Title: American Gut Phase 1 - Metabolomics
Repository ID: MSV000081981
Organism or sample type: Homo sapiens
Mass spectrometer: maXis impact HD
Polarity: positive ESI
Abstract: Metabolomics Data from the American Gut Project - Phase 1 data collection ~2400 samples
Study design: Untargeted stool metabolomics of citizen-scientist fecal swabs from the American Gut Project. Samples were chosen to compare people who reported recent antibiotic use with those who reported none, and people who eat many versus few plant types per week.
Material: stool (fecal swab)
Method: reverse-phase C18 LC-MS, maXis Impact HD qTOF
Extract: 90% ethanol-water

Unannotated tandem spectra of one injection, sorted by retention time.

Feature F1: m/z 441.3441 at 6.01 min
81.0737[0.01];83.0534[0.01];109.0686[0.01];111.1184[0.01];133.1054[0.01];
135.0290[0.01];137.0966[0.01];142.0914[0.01];147.1177[0.01];152.1172[0.02];
165.0888[0.05];177.1644[0.02];197.0191[0.01];203.1737[0.01];217.1936[0.01];
243.2131[0.01];259.1727[0.01];261.2254[0.02];267.2897[0.04];274.1977[0.01];
283.1685[0.02];284.3069[0.01];285.2310[0.01];313.2713[0.02];325.2684[0.01];
369.2825[0.01];379.2031[0.03];380.2021[0.03];381.2680[0.01];398.2470[0.01];
414.2326[0.01];423.3276[0.03];425.3455[0.02];439.2323[0.14];439.3038[0.02];
441.3486[1.00]

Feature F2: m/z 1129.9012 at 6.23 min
135.1165[0.02];149.1323[0.04];163.1486[0.03];169.1221[0.02];177.1635[0.03];
181.1214[0.02];189.1639[0.02];191.1789[0.02];195.1384[0.05];203.1787[0.01];
205.1581[0.01];205.1956[0.02];209.1531[0.03];217.1961[0.01];223.1694[0.03];
231.2122[0.01];235.1691[0.02];237.1838[0.02];245.2268[0.03];249.1842[0.04];
263.2003[0.05];277.2170[0.02];303.2320[0.01];323.2733[0.05];324.2766[0.01];
341.2842[0.11];342.2885[0.02];359.2943[1.00];360.2979[0.25];361.3009[0.04];
699.5752[0.01];735.5921[0.06];736.5970[0.03];753.6036[0.27];754.6075[0.15];
755.6109[0.05]

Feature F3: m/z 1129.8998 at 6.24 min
121.1017[0.01];135.1174[0.03];149.1323[0.04];151.1488[0.01];163.1478[0.03];
169.1221[0.03];177.1638[0.03];181.1220[0.02];189.1634[0.02];191.1791[0.02];
195.1381[0.05];203.1789[0.02];205.1950[0.01];209.1538[0.04];217.1948[0.02];
223.1700[0.02];231.2116[0.01];235.1680[0.01];237.1852[0.03];245.2260[0.03];
249.1841[0.04];263.1992[0.04];277.2165[0.02];323.2737[0.05];341.2841[0.11];
342.2864[0.02];359.2944[1.00];360.2979[0.26];361.2994[0.04];717.5833[0.02];
735.5920[0.06];736.5945[0.03];753.6036[0.28];754.6083[0.15];755.6131[0.04];
756.6107[0.01]

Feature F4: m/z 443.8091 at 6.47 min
81.0707[0.15];85.1002[0.25];87.0450[0.11];89.0605[0.93];124.0846[0.16];
131.0695[0.18];133.0850[1.00];134.0916[0.15];144.0750[0.20];155.0991[0.26];
165.0901[0.21];169.1963[0.15];177.1115[0.48];188.1042[0.44];199.1266[0.29];
210.1153[0.35];221.1421[0.28];232.1341[0.19];239.1498[0.11];243.1498[0.20];
254.1370[0.13];272.1941[0.10];298.1636[0.11];315.1828[0.22];333.1918[0.13];
334.1868[0.10];340.2101[0.15];340.7032[0.14];351.1979[0.50];351.7018[0.32];
377.2090[0.20];433.3119[0.14];435.2966[0.39];435.7966[0.27];437.2325[0.17];
441.3296[0.18]

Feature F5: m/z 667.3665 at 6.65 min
87.0461[0.02];89.0589[0.04];109.1039[0.02];133.0832[0.06];133.1016[0.02];
177.1098[0.06];188.1054[0.03];199.1250[0.02];283.1715[0.02];285.2606[0.04];
301.2148[0.02];309.1902[0.02];325.2753[0.09];326.2778[0.03];343.2205[0.02];
366.2890[0.02];427.2828[0.05];429.2917[0.02];485.3249[0.02];487.3052[0.06];
488.3083[0.02];545.3231[0.02];547.3252[0.05];548.3271[0.03];568.8461[0.02];
605.3759[0.03];607.3476[0.14];608.3458[0.09];609.3354[0.03];626.3323[0.02];
651.3971[0.02];651.4738[0.04];664.3677[0.04];664.4196[0.04];665.3892[0.17];
667.3677[1.00]

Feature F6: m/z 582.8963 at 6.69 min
83.0854[0.05];85.1016[0.04];87.0432[0.05];89.0608[0.21];124.0811[0.06];
133.0848[0.19];146.0960[0.03];149.1276[0.04];166.0885[0.03];177.1120[0.19];
199.1281[0.03];210.1165[0.07];221.1392[0.03];271.2721[0.04];276.1541[0.05];
325.2707[0.07];341.2603[0.05];364.7873[0.03];401.2636[0.15];461.2889[0.19];
462.2888[0.07];483.2781[0.06];519.3231[0.04];521.3079[0.22];522.3149[0.07];
571.9041[0.11];572.4059[0.08];572.9140[0.05];574.3811[0.05];574.8855[0.09];
575.3959[0.03];580.3557[0.04];580.4186[0.06];580.9149[0.07];581.3305[1.00];
582.8925[0.19]

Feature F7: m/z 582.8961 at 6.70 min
80.0540[0.04];89.0598[0.29];121.1029[0.06];133.0844[0.23];166.0916[0.03];
175.0929[0.06];175.1479[0.03];177.1086[0.06];188.1011[0.04];199.1219[0.03];
221.1376[0.11];265.1586[0.04];320.1814[0.03];325.2730[0.06];333.1854[0.05];
334.1997[0.03];367.2533[0.03];401.2691[0.11];402.2690[0.05];461.2852[0.25];
462.2892[0.08];521.3080[0.27];522.3090[0.11];539.2888[0.03];563.8895[0.04];
571.8931[0.06];572.4013[0.08];574.3773[0.09];574.8646[0.05];579.3364[0.05];
580.3497[0.07];580.4183[0.08];580.9243[0.07];581.2534[0.06];581.3318[1.00];
582.8989[0.13]

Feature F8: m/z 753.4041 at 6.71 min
89.0604[0.06];101.0606[0.03];117.0879[0.03];121.1022[0.03];131.0863[0.05];
133.0847[0.09];145.1003[0.07];177.1117[0.05];213.1683[0.03];221.1372[0.04];
247.2133[0.04];311.2764[0.04];319.2454[0.03];325.2759[0.07];393.2740[0.04];
453.2974[0.07];513.3167[0.10];514.3231[0.06];573.3430[0.10];574.3396[0.04];
631.3890[0.05];633.3611[0.09];634.3676[0.06];691.4036[0.05];691.4543[0.03];
692.4041[0.03];693.3870[0.25];694.3972[0.11];749.4519[0.03];750.0246[0.03];
750.4026[0.05];750.5080[0.13];751.4329[0.21];751.5168[0.29];751.8318[0.07];
753.4036[1.00]

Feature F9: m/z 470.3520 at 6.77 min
80.0561[0.08];85.1012[0.08];89.0604[1.00];90.0632[0.08];95.0868[0.09];
99.1184[0.13];102.0671[0.08];111.1152[0.09];127.1453[0.09];133.0847[0.88];
155.1000[0.13];166.0889[0.21];177.1122[0.43];177.1606[0.08];183.2078[0.12];
188.1031[0.25];199.1264[0.09];210.1208[0.21];227.2383[0.08];232.1268[0.15];
243.1515[0.16];265.1668[0.08];309.1851[0.12];315.2894[0.08];333.1877[0.08];
362.2251[0.63];362.7249[0.16];370.7367[0.21];371.2348[0.12];373.2091[0.22];
373.7097[0.10];461.8385[0.41];462.3387[0.25];464.3192[0.27];464.8134[0.15];
467.2875[0.09]

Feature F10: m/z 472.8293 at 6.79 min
85.1001[0.27];89.0595[1.00];90.0633[0.09];99.1181[0.08];133.0848[0.63];
144.0744[0.10];146.0937[0.12];155.0964[0.13];166.0890[0.20];177.1134[0.41];
183.2130[0.10];188.1015[0.21];199.1285[0.15];210.1178[0.20];221.1371[0.19];
227.2402[0.10];232.1309[0.16];233.2263[0.10];243.1548[0.09];251.0436[0.15];
254.1421[0.17];307.1061[0.10];309.1939[0.07];333.1895[0.11];362.2244[0.21];
362.7289[0.12];370.7349[0.12];373.2121[0.46];373.7136[0.11];419.2328[0.14];
453.3257[0.12];461.8335[0.32];462.3396[0.13];464.3192[0.45];464.8192[0.14];
472.8274[0.19]

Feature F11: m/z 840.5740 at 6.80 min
89.0604[0.04];133.0851[0.03];255.2300[0.02];539.3286[0.01];599.3581[0.03];
600.3594[0.01];659.3802[0.02];660.3826[0.01];719.3956[0.01];779.4218[0.04];
780.4237[0.03];836.6252[0.07];837.4627[0.04];837.6282[0.04];838.4626[0.03];
838.5540[0.02];840.5739[1.00]

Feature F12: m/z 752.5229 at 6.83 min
89.0599[0.02];133.0856[0.02];255.2305[0.02];633.3674[0.02];693.3798[0.02];
694.3867[0.01];748.5683[0.02];749.5790[0.03];750.5522[0.01];752.5228[1.00]

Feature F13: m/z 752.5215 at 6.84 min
255.2303[0.04];573.3385[0.01];633.3655[0.02];693.3831[0.03];694.3871[0.02];
748.5719[0.02];749.4765[0.02];749.5699[0.02];750.4525[0.02];750.4996[0.02];
752.5218[1.00]

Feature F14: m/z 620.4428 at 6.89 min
133.0851[0.02];243.9396[0.02];245.9345[0.02];247.9344[0.03];255.2324[0.04];
287.9483[0.02];289.9413[0.02];331.9548[0.03];393.9723[0.03];413.9788[0.02];
455.9850[0.02];475.9952[0.02];477.9856[0.03];540.0072[0.06];558.0149[0.05];
617.3920[0.03];620.4431[1.00]

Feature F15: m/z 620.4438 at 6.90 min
89.0611[0.01];227.9280[0.02];243.9438[0.02];245.9369[0.04];248.9170[0.02];
255.2329[0.02];269.9374[0.02];287.9478[0.01];288.9312[0.02];289.9423[0.02];
290.9257[0.02];311.9471[0.01];331.9540[0.03];393.9699[0.03];413.9780[0.03];
457.9841[0.02];475.9909[0.03];477.9896[0.03];540.0073[0.07];558.0186[0.03];
617.3930[0.02];617.4860[0.01];620.4431[1.00]

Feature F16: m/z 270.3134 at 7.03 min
85.1007[0.10];113.1329[0.04];123.1172[0.05];147.1084[0.05];149.1329[0.04];
203.1065[0.06];227.2595[0.04];229.2212[0.12];231.1394[0.06];263.9393[0.04];
270.3165[1.00]

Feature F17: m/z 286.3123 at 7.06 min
85.1014[0.56];169.0563[0.42];200.1422[0.58];267.1668[0.42];284.3433[1.00]

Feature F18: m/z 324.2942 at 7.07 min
81.0689[0.07];121.1050[0.09];135.1174[0.09];155.1423[0.12];163.1524[0.07];
167.1277[0.14];186.2255[0.14];207.2134[0.08];250.2171[0.05];280.2945[0.07];
292.2629[1.00];293.2663[0.18];304.2426[0.08];310.3170[0.05];316.2646[0.07];
322.3234[0.05]

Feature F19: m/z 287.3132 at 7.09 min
81.0679[0.44];120.0817[0.38];133.1090[0.39];141.0882[0.52];200.1022[0.41];
212.2349[0.34];240.2362[0.85];242.9808[0.28];243.9471[0.54];268.2978[0.46];
269.2514[0.28];287.3172[1.00]

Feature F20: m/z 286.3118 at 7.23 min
82.9000[0.11];112.1186[0.07];125.1075[0.09];145.1116[0.06];159.1372[0.06];
165.1641[0.08];177.1631[0.05];179.1697[0.04];268.2968[0.05];284.2765[0.06];
284.2994[0.04];284.3353[0.07];286.3082[1.00]

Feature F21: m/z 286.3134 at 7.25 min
85.1023[0.04];121.1006[0.05];125.1356[0.04];131.0853[0.05];135.1154[0.05];
207.2110[0.04];217.1541[0.05];243.2329[0.13];262.2450[0.04];268.2949[0.04];
269.3055[0.04];284.2950[0.06];286.3096[1.00]

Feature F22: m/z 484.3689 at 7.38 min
83.0843[0.09];85.1000[0.20];89.0599[0.90];133.0865[1.00];141.1644[0.11];
144.0698[0.09];166.0911[0.15];177.1136[0.48];210.1133[0.11];211.2403[0.11];
232.1306[0.12];243.1522[0.14];254.1478[0.16];261.1283[0.08];283.2614[0.33];
284.2699[0.12];295.6979[0.08];299.2929[0.14];362.2254[0.40];362.7244[0.25];
370.7345[0.14];371.2271[0.08];373.2128[0.50];377.2072[0.09];459.2861[0.10];
467.3323[0.10];475.8568[0.18];478.3351[0.54];478.8331[0.19];481.3062[0.76];
481.8099[0.69];482.2627[0.16];482.3069[0.21]

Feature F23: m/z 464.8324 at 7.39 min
85.1002[0.14];89.0598[1.00];102.0695[0.32];117.0933[0.16];124.0830[0.19];
125.1299[0.19];131.0714[0.29];133.0851[0.89];155.1006[0.20];166.0908[0.38];
168.1073[0.12];177.1133[0.72];178.1140[0.13];188.1010[0.22];199.1268[0.26];
221.1371[0.30];232.1276[0.18];239.1513[0.15];283.2650[0.23];299.2955[0.15];
333.1938[0.17];340.2156[0.28];351.0970[0.11];351.2009[0.45];351.7057[0.35];
445.3710[0.14];449.3766[0.17];456.3228[0.51];456.8044[0.12];456.8236[0.13];
457.3212[0.20]

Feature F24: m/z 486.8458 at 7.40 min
85.1048[0.11];89.0594[1.00];102.0690[0.09];111.1215[0.08];124.0811[0.10];
133.0842[0.51];135.1022[0.07];144.0751[0.10];155.1810[0.08];166.0899[0.15];
177.1131[0.32];188.1037[0.37];210.1177[0.10];221.1408[0.21];232.1288[0.19];
243.1483[0.08];251.2021[0.07];315.2375[0.11];341.7781[0.07];359.2668[0.12];
362.2215[0.21];363.2310[0.08];370.7364[0.16];373.2135[0.40];373.7099[0.13];
383.3135[0.07];421.2481[0.09];437.2328[0.08];475.8627[0.25];476.3463[0.09];
478.3329[0.42];478.8327[0.21];484.4297[0.08];485.3197[0.11]

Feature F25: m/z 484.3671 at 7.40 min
85.1012[0.21];89.0607[0.79];97.0998[0.17];133.0846[1.00];144.0789[0.18];
154.9413[0.12];155.1006[0.13];177.1125[0.56];188.1046[0.20];199.1283[0.31];
210.1157[0.23];232.1317[0.18];243.1478[0.11];265.1653[0.19];282.2276[0.15];
283.1633[0.14];283.2630[0.34];299.2895[0.14];320.1858[0.11];342.2037[0.16];
357.2857[0.14];362.2216[0.41];371.2376[0.11];373.2153[0.39];475.8517[0.22];
476.3608[0.35];476.8526[0.17];478.3351[0.92];478.8269[0.12];479.2452[0.15];
479.3354[0.28];481.3071[0.96];481.8089[0.76];482.3185[0.27];482.3782[0.14];
484.3665[0.16]

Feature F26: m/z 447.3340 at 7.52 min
85.1038[0.04];107.0811[0.04];112.1179[0.04];149.0554[0.03];152.1646[0.04];
154.8516[0.04];163.1026[0.03];168.1357[0.03];176.1486[0.03];179.1791[0.04];
180.0099[0.03];183.1729[0.06];191.1127[0.04];199.1452[0.04];200.1433[0.03];
203.0963[0.04];204.1401[0.04];205.1490[0.03];206.1228[0.04];233.2101[0.04];
239.1445[0.03];263.1761[0.04];267.1497[0.04];267.1728[0.05];282.8636[0.04];
283.2649[1.00];284.2337[0.04];284.2669[0.22];285.2755[0.09];299.2932[0.03];
313.2872[0.04];318.2868[0.03];426.3415[0.04];427.2761[0.04];427.3440[0.15];
428.3718[0.04]

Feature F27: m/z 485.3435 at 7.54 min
85.1022[0.04];89.0571[0.04];117.0923[0.05];163.1053[0.04];173.0916[0.05];
199.1501[0.03];205.1969[0.03];224.1706[0.02];227.1119[0.03];241.0118[0.03];
245.1593[0.03];256.2176[0.04];267.2344[0.02];297.2815[0.04];311.2521[0.04];
321.2280[0.03];348.7574[0.02];377.4001[0.02];421.2184[0.03];427.3574[0.03];
428.3016[0.03];436.3010[0.05];436.3839[0.02];441.2646[0.04];441.3909[0.03];
464.3853[0.05];469.3044[0.03];482.4002[0.08];482.4346[0.03];483.3921[0.10];
485.3446[1.00]

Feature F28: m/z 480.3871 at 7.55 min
81.0676[0.03];83.0499[0.03];103.0354[0.03];103.0730[0.05];127.1146[0.05];
133.0880[0.05];137.0607[0.03];137.0934[0.03];141.1631[0.03];151.0930[0.03];
177.1071[0.04];194.1948[0.03];200.1255[0.04];203.0889[0.03];207.1225[0.03];
235.1197[0.06];237.2257[0.03];240.1427[0.03];240.1945[0.04];253.1327[0.06];
259.2470[0.04];282.2566[0.03];283.1338[0.04];283.2622[1.00];284.2655[0.31];
285.2758[0.05];299.2948[0.03];343.3177[0.03];357.2759[0.03];377.3249[0.03];
445.8248[0.05];463.3657[0.11];464.3734[0.07];465.3911[0.04];477.3200[0.03];
478.5479[0.03]

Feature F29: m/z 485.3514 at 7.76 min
81.0715[0.03];89.0689[0.06];102.0678[0.06];111.1180[0.04];133.0863[0.04];
179.1835[0.06];189.0837[0.04];191.1466[0.04];199.1463[0.05];221.1014[0.03];
225.0643[0.05];236.1429[0.03];277.2125[0.03];294.2221[0.07];305.2833[0.04];
313.2790[0.07];337.2313[0.04];341.8411[0.05];367.3145[0.03];372.2522[0.04];
380.3263[0.04];401.3350[0.04];404.6613[0.06];409.3121[0.05];428.2937[0.05];
434.3171[0.05];435.3787[0.03];464.3893[0.20];465.3901[0.07];466.3975[0.09];
471.3502[0.05];482.2896[0.03];482.3523[0.40];482.3858[0.25];483.3470[0.19];
485.3500[1.00]

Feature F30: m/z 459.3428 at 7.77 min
90.0651[0.05];111.1140[0.10];113.1365[0.06];119.0875[0.04];133.0986[0.09];
135.1151[0.12];137.0967[0.11];137.1333[0.15];139.0808[0.05];152.0864[0.06];
159.1141[0.07];162.0677[0.05];163.1471[0.05];165.0898[1.00];165.1600[0.05];
166.0928[0.21];172.0885[0.05];175.1458[0.04];179.1068[0.05];199.1556[0.08];
201.1223[0.06];205.1198[0.11];205.1906[0.05];231.1336[0.05];233.0680[0.05];
237.1621[0.08];309.2827[0.46];310.2890[0.13];403.2607[0.09];413.3408[0.13];
414.3416[0.05];420.3299[0.05];441.3511[0.22];456.3470[0.05];457.3494[0.08];
459.3390[0.14]

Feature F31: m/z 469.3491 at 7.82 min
87.0803[0.03];109.1016[0.02];117.0709[0.02];121.1031[0.08];133.1043[0.05];
137.1298[0.03];149.1333[0.02];155.0867[0.02];169.1200[0.02];179.1839[0.03];
185.1345[0.02];187.0423[0.02];207.1316[0.02];219.1395[0.04];222.1456[0.02];
239.1471[0.02];241.1923[0.03];257.8904[0.03];263.2657[0.03];267.0808[0.03];
289.1659[0.04];329.3318[0.02];347.3272[0.02];351.2889[0.03];421.3197[0.02];
425.3513[0.02];450.3847[0.03];466.3205[0.10];466.3464[0.09];466.5456[0.13];
467.2731[0.02];467.3299[0.05];467.3683[0.02];467.5021[0.02];467.5404[0.06];
469.3516[1.00]

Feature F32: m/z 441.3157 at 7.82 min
81.0709[0.05];83.0765[0.07];85.1021[0.09];87.0454[0.09];89.0590[0.13];
95.0866[0.10];111.0807[0.10];135.1125[0.06];144.0923[0.07];147.1178[0.12];
151.1434[0.10];163.0937[0.07];199.1260[0.10];203.1048[0.07];209.1610[0.10];
219.1045[0.06];245.1352[0.06];261.2567[0.19];262.2573[0.06];281.2857[0.06];
285.1793[0.08];310.3102[0.08];325.2440[0.05];360.1885[0.07];367.2351[0.10];
394.3504[0.08];439.1672[0.10];439.3137[0.18];441.3212[1.00]

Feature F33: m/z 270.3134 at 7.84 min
85.1022[0.06];95.0854[0.11];126.1379[0.05];145.1212[0.04];171.1165[0.05];
270.3160[1.00]

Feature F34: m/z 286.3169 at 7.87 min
85.1018[0.91];95.0857[0.73];111.1169[0.70];115.0741[0.85];142.0282[0.52];
161.1277[1.00];201.0559[0.61];267.2860[0.67];272.8833[0.82];284.2533[0.88]

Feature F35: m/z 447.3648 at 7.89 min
125.1395[0.06];133.1042[0.05];147.0978[0.08];151.1383[0.06];159.1195[0.05];
165.0922[0.19];171.1217[0.07];178.1286[0.06];183.1716[0.07];189.0914[0.10];
193.1243[0.05];195.1113[0.05];205.1162[0.09];225.0422[0.06];237.2092[0.06];
240.2024[0.05];250.1831[0.04];265.2485[0.09];269.1954[0.07];288.2419[0.06];
291.2739[0.08];296.7824[0.05];297.2794[1.00];298.2769[0.05];325.2163[0.05];
326.2701[0.06];339.2969[0.07];345.2336[0.07];345.2752[0.05];384.3126[0.07];
415.3671[0.07];428.3720[0.11];431.3471[0.06];433.3482[0.06];445.2444[0.17];
445.3254[0.11]

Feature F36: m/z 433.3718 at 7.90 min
85.0996[0.03];89.9201[0.03];98.9846[0.18];111.1168[0.05];123.0797[0.03];
148.1164[0.02];150.0688[0.04];151.0751[1.00];152.0777[0.13];158.0587[0.02];
158.9919[0.02];169.1622[0.02];179.0028[0.03];191.1081[0.15];192.1173[0.06];
195.0053[0.04];198.9939[0.03];205.1194[0.10];232.9964[0.03];242.1693[0.02];
252.1305[0.03];266.2197[0.03];296.1481[0.03];306.2467[0.02];324.3224[0.03];
410.3003[0.03];413.3796[0.05];414.3436[0.03];415.2461[0.03];415.3350[0.03];
415.3651[0.06];416.3532[0.08];430.2940[0.02];430.4838[0.03];431.3112[0.03];
431.3597[0.03]

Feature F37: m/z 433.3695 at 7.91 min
97.1049[0.03];98.9838[0.21];117.0899[0.02];119.0848[0.04];122.0718[0.07];
125.1291[0.03];135.0792[0.03];143.1396[0.02];148.1271[0.03];150.0703[0.03];
151.0755[1.00];152.0788[0.05];165.0900[0.03];166.1275[0.03];172.9970[0.03];
179.1035[0.02];180.0031[0.03];191.1065[0.06];192.9017[0.03];206.1280[0.02];
218.1265[0.03];226.1289[0.03];253.1905[0.03];283.2606[0.03];291.2350[0.03];
311.2685[0.04];315.3014[0.03];325.3391[0.04];339.4124[0.03];395.3920[0.03];
402.4035[0.05];414.3537[0.12];415.3534[0.08];431.2828[0.03];431.3582[0.05];
431.4044[0.05]

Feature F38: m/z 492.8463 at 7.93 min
87.0417[0.03];89.0586[0.14];95.0851[0.05];97.1005[0.07];133.0843[0.13];
135.1163[0.04];137.0624[0.05];144.0745[0.04];166.0838[0.03];178.1183[0.04];
199.0985[0.04];210.1883[0.04];242.2768[0.03];243.2910[0.04];250.1896[0.04];
272.1978[0.03];283.2619[0.04];297.2788[0.21];298.2852[0.06];301.2232[0.07];
311.2505[0.03];311.2937[1.00];312.2960[0.26];317.3216[0.04];320.1600[0.05];
379.2885[0.03];470.8515[0.03];472.4152[0.03];477.3945[0.06];478.4142[0.04];
484.8668[0.03]

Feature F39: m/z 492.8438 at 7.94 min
85.1019[0.07];86.1016[0.04];89.0595[0.21];90.0617[0.07];97.1007[0.04];
103.0745[0.04];133.0853[0.10];144.0792[0.04];153.0973[0.04];166.0959[0.05];
177.1624[0.05];199.1125[0.05];202.1428[0.04];210.1197[0.04];210.1952[0.04];
225.2488[0.05];248.1274[0.05];257.1985[0.04];267.2419[0.04];267.2712[0.10];
272.1896[0.04];283.2583[0.06];297.2779[0.10];301.2194[0.04];311.2941[1.00];
312.2948[0.22];343.1979[0.05];343.7486[0.05];362.2188[0.04];371.1191[0.04];
411.2885[0.04];481.8565[0.04];490.4409[0.06];491.3194[0.04];492.8391[0.07]

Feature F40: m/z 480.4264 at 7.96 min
89.0575[0.10];105.0711[0.08];113.1310[0.07];114.1345[0.07];117.0970[0.09];
119.0804[0.07];133.0853[0.07];147.0432[0.11];147.1097[0.07];150.1365[0.07];
175.1400[0.14];177.1117[0.07];191.1243[0.07];205.1995[0.08];212.1101[0.06];
221.1385[0.12];236.1415[0.09];239.1528[0.20];239.9399[0.10];240.1483[0.09];
271.2545[0.08];283.2698[0.32];284.2651[0.08];311.2958[0.36];313.3099[0.10];
345.0946[0.07];358.7635[0.09];418.3159[0.11];463.3261[0.07];463.4034[1.00];
464.2519[0.06];464.3921[0.20];465.3917[0.06];477.3840[0.07];478.3561[0.11];
478.4610[0.07]
